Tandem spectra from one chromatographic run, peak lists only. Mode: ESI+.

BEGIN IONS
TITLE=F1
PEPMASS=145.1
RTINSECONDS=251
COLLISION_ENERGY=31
85.1 100
86.1 7
103.1 5
127.1 44
END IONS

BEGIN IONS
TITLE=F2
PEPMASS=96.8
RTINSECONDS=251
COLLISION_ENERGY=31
55.1 34
67.2 6
69.1 100
79.2 22
END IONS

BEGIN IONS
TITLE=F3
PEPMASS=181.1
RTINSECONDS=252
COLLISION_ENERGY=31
132.3 5
133.2 59
134.1 100
135.1 22
149.0 12
160.9 3
162.0 3
163.1 5
END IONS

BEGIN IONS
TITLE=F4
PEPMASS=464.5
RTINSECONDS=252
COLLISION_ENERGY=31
453.0 100
END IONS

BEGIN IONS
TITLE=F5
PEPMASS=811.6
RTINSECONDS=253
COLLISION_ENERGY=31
461.4 4
481.1 3
494.8 8
495.5 8
586.9 2
587.5 2
594.5 9
643.5 10
644.5 2
657.5 3
672.1 3
675.4 3
680.9 3
681.5 6
684.0 3
721.5 3
730.6 5
739.4 7
744.9 2
745.7 100
778.9 6
795.4 8
797.5 7
800.0 7
801.8 7
END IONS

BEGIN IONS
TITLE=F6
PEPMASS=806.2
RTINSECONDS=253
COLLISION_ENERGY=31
512.5 3
574.9 5
578.0 11
579.1 3
631.2 13
632.0 6
634.5 11
707.3 6
718.7 4
724.3 7
724.9 8
752.9 5
756.1 4
762.3 100
763.8 4
764.6 3
793.6 2
END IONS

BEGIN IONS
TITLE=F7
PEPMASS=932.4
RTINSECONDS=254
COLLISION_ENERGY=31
538.1 37
579.2 3
637.1 48
660.5 4
670.7 4
690.3 3
693.7 3
707.2 27
708.4 5
738.6 50
759.5 4
794.8 14
795.6 3
807.8 2
851.1 3
858.6 57
859.6 3
864.5 100
865.3 9
866.1 3
913.5 2
914.6 2
END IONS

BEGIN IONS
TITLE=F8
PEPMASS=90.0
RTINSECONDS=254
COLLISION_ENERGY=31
57.1 3
58.1 2
60.5 5
61.3 21
62.1 39
72.0 100
73.0 3
END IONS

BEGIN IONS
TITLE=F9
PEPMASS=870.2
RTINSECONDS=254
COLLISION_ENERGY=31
260.4 16
575.5 17
619.3 31
643.7 19
670.5 24
673.0 39
681.4 27
688.0 27
733.0 27
739.7 21
741.8 17
767.6 17
789.8 19
790.7 18
812.4 34
813.6 100
817.6 47
818.3 37
824.5 18
825.3 19
830.0 19
837.1 17
840.1 19
841.4 23
842.3 49
845.7 60
847.4 34
848.3 32
850.4 37
851.6 51
852.4 63
853.7 58
855.1 24
856.1 47
859.6 22
860.3 38
END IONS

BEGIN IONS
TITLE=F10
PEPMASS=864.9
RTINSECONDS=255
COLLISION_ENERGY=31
489.5 5
538.1 89
562.2 3
579.2 11
580.2 2
604.1 3
613.4 4
614.9 4
627.9 19
628.6 12
636.9 100
637.6 45
660.4 9
670.5 3
684.5 3
689.3 5
690.2 8
691.3 3
693.5 6
694.1 5
707.3 40
708.3 10
759.4 13
777.2 10
799.1 4
807.7 3
811.5 5
812.8 3
847.2 5
850.1 2
853.0 26
END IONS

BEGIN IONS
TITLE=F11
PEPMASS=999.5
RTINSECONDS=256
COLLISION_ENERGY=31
501.4 4
542.2 3
557.8 5
803.4 5
806.2 2
870.4 5
871.7 3
876.0 12
888.4 5
912.0 3
917.9 15
924.1 2
932.5 59
933.7 2
934.5 8
935.8 5
946.4 2
949.6 25
955.5 100
956.5 6
957.6 2
981.4 2
983.5 4
END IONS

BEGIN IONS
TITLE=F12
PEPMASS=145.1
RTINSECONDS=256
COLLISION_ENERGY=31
85.1 100
86.1 7
103.0 4
127.1 44
END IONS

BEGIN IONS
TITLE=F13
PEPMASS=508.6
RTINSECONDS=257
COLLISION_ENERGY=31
221.1 3
229.5 2
251.7 3
273.5 2
291.2 3
305.8 3
320.4 3
335.3 3
349.7 3
491.3 2
497.0 100
END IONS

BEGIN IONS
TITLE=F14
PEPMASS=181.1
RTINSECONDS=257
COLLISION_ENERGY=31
132.3 5
133.2 64
134.1 100
135.1 24
149.0 17
162.0 4
163.1 5
END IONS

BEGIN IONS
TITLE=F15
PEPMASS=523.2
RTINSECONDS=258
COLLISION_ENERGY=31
221.2 4
229.6 3
243.2 2
251.8 4
273.6 5
291.1 2
295.6 3
300.2 2
305.8 5
314.8 3
320.5 4
329.5 2
335.1 3
349.7 4
364.5 3
482.2 2
488.1 3
502.7 4
511.7 100
END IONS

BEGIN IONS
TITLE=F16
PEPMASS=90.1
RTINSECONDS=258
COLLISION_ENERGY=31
59.2 4
60.9 10
62.0 60
72.1 100
73.1 14
90.2 3
END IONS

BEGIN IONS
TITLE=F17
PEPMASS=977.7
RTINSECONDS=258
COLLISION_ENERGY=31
603.6 13
637.2 18
680.7 13
791.0 19
821.7 14
839.6 20
844.9 32
862.0 13
868.6 12
893.0 26
896.0 14
901.9 38
903.1 32
908.6 19
909.2 17
910.4 12
917.7 29
921.6 12
922.8 17
927.1 25
928.7 25
932.2 100
933.1 32
934.3 57
939.7 30
945.6 19
948.4 28
949.4 31
956.9 33
958.5 20
959.6 81
961.0 45
961.8 25
963.2 24
964.6 38
965.8 20
END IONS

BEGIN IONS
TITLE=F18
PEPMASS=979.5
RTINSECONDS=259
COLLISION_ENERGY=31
378.1 7
449.2 7
675.1 9
692.3 8
833.7 14
836.5 8
842.3 10
886.4 48
887.1 17
891.5 24
892.3 15
893.4 8
894.5 11
897.1 10
897.8 31
920.7 8
923.8 8
929.4 26
930.2 26
933.5 11
934.4 29
935.4 100
936.4 8
939.9 10
940.7 9
942.4 7
947.7 10
948.5 10
950.4 8
955.4 36
959.0 16
962.7 7
964.1 11
965.1 9
967.3 23
968.4 7
END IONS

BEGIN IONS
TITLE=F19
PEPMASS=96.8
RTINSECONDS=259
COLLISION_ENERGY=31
54.3 4
55.0 14
68.3 23
69.1 88
79.1 100
81.4 8
END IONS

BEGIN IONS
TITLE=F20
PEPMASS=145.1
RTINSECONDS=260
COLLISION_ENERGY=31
85.1 100
86.2 6
103.1 4
127.1 43
END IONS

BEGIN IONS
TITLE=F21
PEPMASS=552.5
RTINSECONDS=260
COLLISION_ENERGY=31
177.1 3
199.3 3
221.2 8
229.6 5
243.1 4
251.5 7
256.2 2
265.0 4
270.9 2
273.7 8
276.6 3
285.5 2
291.3 5
295.6 6
300.2 3
305.8 8
314.8 4
317.7 4
320.5 7
329.5 2
335.1 5
344.1 2
349.8 8
364.6 3
379.2 3
393.8 3
423.2 3
511.5 5
517.3 5
526.2 3
532.0 6
541.0 100
541.8 5
END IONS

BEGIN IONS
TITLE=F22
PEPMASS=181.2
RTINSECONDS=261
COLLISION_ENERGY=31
132.2 4
133.1 63
134.1 100
135.1 36
136.2 3
145.2 2
149.0 19
162.1 4
163.1 13
164.2 2
END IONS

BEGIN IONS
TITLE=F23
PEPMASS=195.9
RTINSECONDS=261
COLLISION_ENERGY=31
89.1 2
133.1 2
134.2 2
135.1 4
137.1 5
138.2 3
149.2 3
150.2 3
151.2 4
153.2 4
154.1 11
163.3 21
164.0 100
167.1 2
168.1 3
177.2 13
178.1 12
179.1 6
181.4 2
END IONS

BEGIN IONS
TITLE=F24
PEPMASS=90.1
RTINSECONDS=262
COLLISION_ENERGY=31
61.0 9
62.0 32
72.1 100
73.1 6
END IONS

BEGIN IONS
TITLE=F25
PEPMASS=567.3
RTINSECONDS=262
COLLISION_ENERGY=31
177.1 2
199.2 3
207.6 3
221.0 5
229.6 6
243.0 5
251.5 7
265.0 3
270.9 2
273.6 7
276.5 5
285.6 5
291.3 5
295.7 7
300.1 3
305.9 5
309.1 2
315.0 3
317.4 3
320.6 9
329.6 2
335.0 8
339.6 2
344.0 2
349.9 6
364.3 5
393.8 2
467.1 2
526.1 5
531.9 4
532.5 3
541.0 3
546.8 7
549.6 3
555.7 100
556.9 3
END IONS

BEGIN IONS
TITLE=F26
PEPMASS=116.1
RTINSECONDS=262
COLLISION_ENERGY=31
70.1 100
84.0 7
END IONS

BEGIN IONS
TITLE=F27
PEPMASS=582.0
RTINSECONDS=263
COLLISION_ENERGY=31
177.1 3
199.2 3
207.6 4
221.2 6
229.4 6
243.1 4
251.7 9
265.2 4
271.0 3
273.5 9
285.5 4
291.2 6
295.6 9
300.3 5
305.7 12
309.1 3
314.9 4
317.6 5
320.6 7
329.5 3
335.2 11
339.5 4
344.3 3
349.7 8
361.5 3
364.5 7
379.0 6
393.9 3
437.7 3
526.1 4
534.7 3
540.6 5
546.7 7
555.9 4
561.5 8
570.4 100
END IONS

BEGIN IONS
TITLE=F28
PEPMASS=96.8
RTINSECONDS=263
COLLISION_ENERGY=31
55.1 100
57.0 13
67.1 5
68.4 28
69.1 70
79.2 50
96.9 6
END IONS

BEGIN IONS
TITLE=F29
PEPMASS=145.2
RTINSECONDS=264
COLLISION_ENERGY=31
85.1 100
86.2 7
103.1 5
127.0 41
END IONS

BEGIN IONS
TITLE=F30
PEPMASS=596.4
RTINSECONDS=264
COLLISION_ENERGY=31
177.0 6
199.2 7
207.5 4
221.1 19
229.5 9
243.1 9
251.7 13
256.1 6
265.1 8
271.0 10
273.5 12
285.5 7
291.3 10
295.6 16
300.3 8
305.9 13
309.0 5
314.9 8
317.7 10
320.6 18
329.4 5
335.2 16
339.5 6
344.2 6
349.8 13
364.5 9
379.2 6
393.6 6
408.1 5
452.7 5
526.1 5
555.6 7
561.6 14
570.4 9
576.1 14
585.1 100
END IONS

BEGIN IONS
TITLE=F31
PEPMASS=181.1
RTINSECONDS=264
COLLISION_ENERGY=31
132.1 4
133.2 67
134.1 100
135.1 27
149.0 18
161.0 3
162.0 4
163.0 6
END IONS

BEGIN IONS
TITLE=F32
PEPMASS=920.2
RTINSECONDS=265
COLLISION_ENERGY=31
523.5 26
583.3 18
641.2 26
650.5 25
739.7 13
740.4 15
752.6 12
778.4 14
795.0 18
800.9 100
810.7 30
833.9 39
837.0 46
837.9 23
839.6 19
850.9 38
853.4 13
856.5 13
857.7 18
863.8 12
866.3 19
867.0 21
869.8 18
874.5 57
875.6 61
876.6 21
888.5 15
890.7 26
892.7 15
894.4 21
899.0 17
900.4 21
901.7 17
902.8 16
904.6 27
907.3 15
END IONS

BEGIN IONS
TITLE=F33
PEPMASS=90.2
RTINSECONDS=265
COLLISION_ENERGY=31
60.8 6
61.9 52
72.1 100
73.1 4
END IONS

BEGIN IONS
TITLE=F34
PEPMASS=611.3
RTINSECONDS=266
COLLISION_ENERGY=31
177.1 6
199.2 10
221.1 16
229.5 14
243.2 12
251.6 12
256.3 7
265.1 9
273.6 12
276.4 5
285.6 8
291.1 7
295.6 12
300.2 10
305.7 8
309.1 6
314.9 6
317.6 8
320.4 11
329.7 7
335.1 18
349.8 12
355.0 22
364.4 10
378.9 9
511.1 5
526.1 5
540.6 5
564.4 6
570.0 16
576.1 18
584.9 7
590.8 26
592.6 6
593.6 5
599.8 100
END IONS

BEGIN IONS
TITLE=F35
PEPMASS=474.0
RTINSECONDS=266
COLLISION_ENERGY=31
177.0 10
199.0 8
221.2 20
229.5 13
243.0 15
251.6 16
256.2 14
265.1 9
270.9 25
273.5 10
285.4 35
291.3 7
295.6 13
300.1 22
314.9 22
317.7 16
320.2 10
328.8 12
329.5 13
335.3 10
339.6 20
343.9 16
349.8 9
350.6 19
354.9 10
361.6 12
372.7 17
394.6 17
398.8 10
405.6 8
443.3 9
454.3 30
455.3 28
456.2 10
461.0 100
465.2 15
END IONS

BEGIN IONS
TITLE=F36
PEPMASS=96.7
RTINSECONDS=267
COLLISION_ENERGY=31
55.2 100
68.5 12
69.2 75
79.1 35
END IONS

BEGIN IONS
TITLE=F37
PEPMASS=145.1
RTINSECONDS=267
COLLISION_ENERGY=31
85.1 100
86.1 7
103.1 5
127.1 45
END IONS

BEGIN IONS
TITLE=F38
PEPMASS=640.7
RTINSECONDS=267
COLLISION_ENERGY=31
199.2 14
207.7 9
221.1 30
229.7 22
243.0 17
251.7 28
265.0 14
270.9 9
273.5 27
276.5 7
285.5 9
291.2 17
295.5 16
300.2 11
305.9 20
309.3 12
314.8 9
317.6 10
320.5 24
335.1 16
339.7 9
344.2 8
349.8 27
364.3 14
379.0 13
394.0 8
408.4 12
452.5 8
540.3 8
584.8 8
599.7 14
605.3 21
614.6 16
620.2 30
622.5 7
629.0 100
END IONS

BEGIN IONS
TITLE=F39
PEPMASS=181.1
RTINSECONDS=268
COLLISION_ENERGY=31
132.3 4
133.2 62
134.1 100
135.1 21
149.1 14
161.0 3
162.0 4
163.1 7
END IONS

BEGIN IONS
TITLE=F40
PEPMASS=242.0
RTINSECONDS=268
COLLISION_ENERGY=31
225.1 100
END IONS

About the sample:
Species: Rattus norvegicus
Acquired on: Thermo Q Exactive Orbitrap
This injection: material: brain tissue; method: positive mode, reversed phase C18-PFP; chromatography: Reversed phase; ACE Excel 2 C18-PFP (100 x 2.1mm, 2um)
Project: Cocaine administration and withdrawal
